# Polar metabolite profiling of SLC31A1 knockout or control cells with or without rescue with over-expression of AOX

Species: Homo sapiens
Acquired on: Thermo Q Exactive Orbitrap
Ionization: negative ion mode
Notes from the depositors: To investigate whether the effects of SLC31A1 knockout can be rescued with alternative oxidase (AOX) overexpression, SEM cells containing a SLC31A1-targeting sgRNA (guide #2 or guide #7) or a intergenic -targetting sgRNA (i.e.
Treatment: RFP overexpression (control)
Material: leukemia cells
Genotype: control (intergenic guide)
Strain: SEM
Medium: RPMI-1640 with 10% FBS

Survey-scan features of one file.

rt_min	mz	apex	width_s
7.99	247.064	1.5e5	6
7.99	350.976	1.5e5	4
7.99	289.056	1.4e5	6
7.99	246.061	1.3e5	4
7.99	347.062	1.3e5	6
8.01	381.049	3.4e5	4
8.01	426.937	2.5e5	4
8.01	586.993	1.5e5	4
8.01	290.057	1.2e5	3
8.02	158.994	4.7e5	15
8.02	343.052	2.6e5	10
8.02	315.057	2.2e5	4
8.02	341.074	1.7e5	4
8.02	237.125	1.5e5	4
8.02	312.066	1.5e5	10
8.04	214.997	9.0e5	12
8.04	216.994	4.9e5	6
8.04	371.047	3.4e5	4
8.04	395.064	3.3e5	10
8.04	223.046	1.9e5	4
8.04	404.044	1.7e5	3
8.04	276.072	1.6e5	4
8.04	395.083	1.5e5	4
8.04	441.034	1.5e5	6
8.04	353.037	1.3e5	4
8.04	367.088	1.3e5	4
8.06	249.025	1.5e6	24
8.06	391.033	1.4e6	7
8.06	383.047	1.4e6	8
8.06	365.054	1.2e6	9
8.06	362.041	8.5e5	10
8.06	130.023	8.2e5	12
8.06	317.033	7.1e5	16
8.06	149.046	6.3e5	15
8.06	345.028	5.1e5	9
8.06	323.043	4.6e5	21
8.06	112.988	4.6e5	7
8.06	336.058	4.4e5	10
8.06	351.094	4.2e5	7
8.06	305.016	3.4e5	6
8.06	390.036	3.4e5	7
8.06	183.007	3.2e5	28
8.06	364.058	3.0e5	9
8.06	178.975	2.5e5	9
8.06	248.974	2.4e5	4
8.06	401.057	2.0e5	4
8.06	469.030	1.8e5	9
8.06	366.971	1.6e5	4
8.06	405.029	1.6e5	4
8.06	437.074	1.5e5	4
8.06	248.078	1.5e5	4
8.06	319.031	1.4e5	4
8.06	244.024	1.3e5	4
8.09	140.983	7.4e5	15
8.09	228.010	3.7e5	22
8.09	124.988	3.3e5	18
8.09	86.001	3.0e5	9
8.09	73.029	2.2e5	6
8.09	283.045	2.1e5	4
8.09	358.040	1.8e5	13
8.09	348.057	1.6e5	12
8.09	417.066	1.5e5	3
8.09	322.994	1.2e5	3
8.11	160.025	1.1e6	18
8.11	288.041	6.2e5	7
8.11	331.029	3.0e5	18
8.11	323.080	2.9e5	9
8.11	148.994	2.9e5	37
8.11	299.022	2.7e5	10
8.11	392.037	2.3e5	9
8.11	506.981	2.0e5	6
8.11	497.025	1.8e5	7
8.11	321.083	1.7e5	11
8.11	88.012	1.6e5	15
8.11	349.059	1.6e5	6
8.11	325.079	1.6e5	4
8.11	515.089	1.5e5	24
8.11	296.016	1.4e5	6
8.11	295.013	1.4e5	4
8.11	322.048	1.3e5	33
8.11	394.068	1.2e5	4
8.11	250.065	1.2e5	6
8.11	505.065	1.2e5	6
8.11	246.033	1.2e5	6
8.11	403.063	1.1e5	10
8.11	409.043	1.1e5	4
8.11	435.058	1.1e5	3
8.13	364.041	4.0e5	11
8.13	228.000	2.1e5	6
8.13	290.041	2.0e5	10
8.13	316.037	1.8e5	16
8.13	375.999	1.7e5	12
8.14	259.985	1.1e6	4
8.14	373.079	7.4e5	21
8.14	276.987	5.7e5	4
8.14	586.993	5.1e5	4
8.14	127.999	4.2e5	10
8.14	285.025	3.9e5	9
8.14	260.992	3.3e5	6
8.14	193.024	2.7e5	12
8.14	202.973	2.6e5	10
8.14	426.938	2.3e5	6
8.14	379.033	1.9e5	9
8.14	369.003	1.8e5	7
8.14	275.013	1.7e5	4
8.14	274.000	1.4e5	3
8.14	318.036	1.3e5	4
8.14	344.030	9.9e4	9
8.16	88.040	1.5e6	24
8.16	235.046	8.3e5	21
8.16	112.988	5.3e5	6
8.16	163.018	4.1e5	15
8.16	351.038	3.2e5	21
8.16	174.013	3.0e5	27
8.16	193.008	2.7e5	21
8.16	279.072	2.0e5	15
8.16	222.992	1.7e5	8
8.16	293.069	1.5e5	5
8.16	350.056	1.3e5	5
8.16	280.984	1.2e5	6
8.16	244.023	9.7e4	3
8.16	241.036	8.4e4	3
8.19	174.041	1.3e6	31
8.19	217.036	3.5e5	48
8.19	100.040	3.4e5	23
8.19	178.992	3.3e5	33
8.19	315.034	1.7e5	8
8.19	251.041	9.3e4	5
8.19	433.062	8.3e4	21
8.19	664.121	8.1e4	10
8.19	326.072	7.4e4	6
8.21	145.062	9.5e5	25
8.21	253.057	3.7e5	9
8.21	144.996	3.2e5	8
8.21	267.073	2.3e5	17
8.21	319.068	2.2e5	8
8.21	325.042	1.5e5	9
8.21	302.052	1.4e5	6
8.21	309.083	1.4e5	5
8.21	350.042	1.3e5	9
8.21	227.202	1.3e5	5
8.21	361.042	1.2e5	12
8.21	293.176	9.3e4	6
8.21	333.064	9.3e4	12
8.21	233.056	9.1e4	5
8.21	404.045	9.0e4	5
8.21	387.058	8.4e4	5
8.21	231.014	8.4e4	3
8.24	139.985	1.1e6	14
8.24	155.000	1.1e6	43
8.24	201.041	5.7e5	37
8.24	163.032	3.7e5	8
8.24	349.040	2.6e5	12
8.24	144.964	2.2e5	8
8.24	311.052	2.1e5	15
8.24	162.970	1.9e5	18
8.24	563.950	1.9e5	17
8.24	369.013	1.5e5	14
8.24	247.995	1.4e5	5
8.24	163.080	1.3e5	12
8.24	273.062	1.1e5	5
8.24	293.088	1.0e5	5
8.24	381.032	8.4e4	6
8.24	318.065	7.5e4	5
8.24	413.095	7.2e4	5
8.26	305.052	9.8e5	17
8.26	151.004	4.3e5	14
8.26	134.988	3.9e5	6
8.26	145.029	2.6e5	8
8.26	233.031	2.4e5	11
8.26	136.040	2.1e5	11
8.26	320.063	2.0e5	35
8.26	158.994	1.8e5	11
8.26	291.053	1.7e5	6
8.26	116.983	1.7e5	8
8.26	365.074	1.4e5	11
8.26	487.096	1.1e5	17
8.26	375.076	9.7e4	14
8.26	281.471	9.6e4	5
8.26	329.073	7.7e4	5
8.26	358.017	7.5e4	5
8.29	169.014	1.1e6	15
8.29	135.025	7.2e5	8
8.29	133.014	2.8e5	37
8.29	179.020	2.8e5	14
8.29	363.094	2.2e5	27
8.29	381.049	2.1e5	15
8.29	123.009	2.1e5	11
8.29	185.010	1.8e5	6
8.29	111.020	1.7e5	9
8.29	330.062	1.6e5	5
8.29	276.073	1.3e5	8
8.29	115.040	1.2e5	11
8.29	366.075	1.2e5	15
8.29	378.075	8.9e4	8
8.31	464.114	7.1e4	6
8.31	327.058	5.1e5	11
8.31	353.054	4.2e5	28
8.31	324.066	3.6e5	11
8.31	264.073	2.6e5	21
